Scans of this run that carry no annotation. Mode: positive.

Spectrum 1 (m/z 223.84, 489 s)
#mass	intensity
122.036	101
130.918	104
131.991	181
148.975	118
162.975	168
164.029	230
176.984	162
177.995	150
180.060	108
181.043	107
181.957	129
195.030	117
205.004	999
206.081	945

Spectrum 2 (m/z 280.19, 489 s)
#mass	intensity
165.983	40
206.029	75
208.032	116
220.096	73
234.083	156
236.076	70
237.939	51
244.242	68
248.102	103
252.231	151
262.088	999
263.102	93
270.991	40
280.188	325

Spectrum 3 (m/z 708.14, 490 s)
#mass	intensity
568.289	70
612.331	61
646.266	125
647.230	62
662.253	82
663.315	116
664.217	342
671.149	240
672.116	304
673.042	90
685.687	166
689.187	539
690.174	999
691.322	179

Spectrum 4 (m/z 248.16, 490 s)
#mass	intensity
161.073	35
174.076	26
187.211	27
188.015	47
189.140	26
192.109	44
202.143	149
204.199	79
206.144	27
216.056	27
220.212	56
230.081	999
231.055	140
239.102	32

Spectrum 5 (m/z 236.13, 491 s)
#mass	intensity
149.991	34
161.981	36
175.960	55
179.100	39
180.093	105
190.060	250
191.135	41
192.178	61
194.150	50
206.114	48
208.200	79
218.097	999
219.059	68
220.949	33

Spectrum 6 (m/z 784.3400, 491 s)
#mass	intensity
562.192	57
650.113	70
703.517	58
704.050	88
739.960	117
748.077	260
749.133	101
762.809	68
766.147	999
766.938	81
768.278	75
774.686	126
775.326	82
775.941	57

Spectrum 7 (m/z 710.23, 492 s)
#mass	intensity
630.457	65
642.307	67
648.104	81
657.063	84
660.446	61
664.109	69
666.280	168
674.151	214
675.017	53
683.482	61
688.383	78
691.260	172
692.189	999
693.134	115

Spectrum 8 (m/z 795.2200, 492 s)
#mass	intensity
521.439	57
663.192	67
691.898	88
715.422	97
722.889	93
733.228	131
741.215	60
751.231	202
759.260	130
772.601	73
776.423	144
777.124	999
780.337	82
786.128	69

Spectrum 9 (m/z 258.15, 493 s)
#mass	intensity
182.064	497
196.126	102
198.010	89
202.061	132
212.122	227
213.071	93
214.132	154
216.024	98
221.997	98
230.115	164
239.213	82
240.107	999
241.031	185
243.169	103

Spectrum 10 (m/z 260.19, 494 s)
#mass	intensity
113.997	36
156.087	999
186.126	39
200.066	48
200.991	40
214.097	101
215.079	50
216.078	61
217.108	38
218.033	346
228.188	35
231.996	44
242.038	395
243.097	124

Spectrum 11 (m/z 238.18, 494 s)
#mass	intensity
176.044	24
178.112	999
192.050	66
193.184	30
194.075	29
196.079	28
210.137	31
220.079	464
220.996	77

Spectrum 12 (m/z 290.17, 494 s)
#mass	intensity
100.099	43
216.016	46
229.209	44
230.143	90
244.147	188
245.127	55
246.137	155
254.104	56
262.203	84
271.313	62
272.138	999
273.075	190
275.221	62
281.219	50

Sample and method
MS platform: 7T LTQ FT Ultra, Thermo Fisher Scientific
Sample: run type: pooled QC; method: reverse phase LC, positive ESI, FT-ICR
Study: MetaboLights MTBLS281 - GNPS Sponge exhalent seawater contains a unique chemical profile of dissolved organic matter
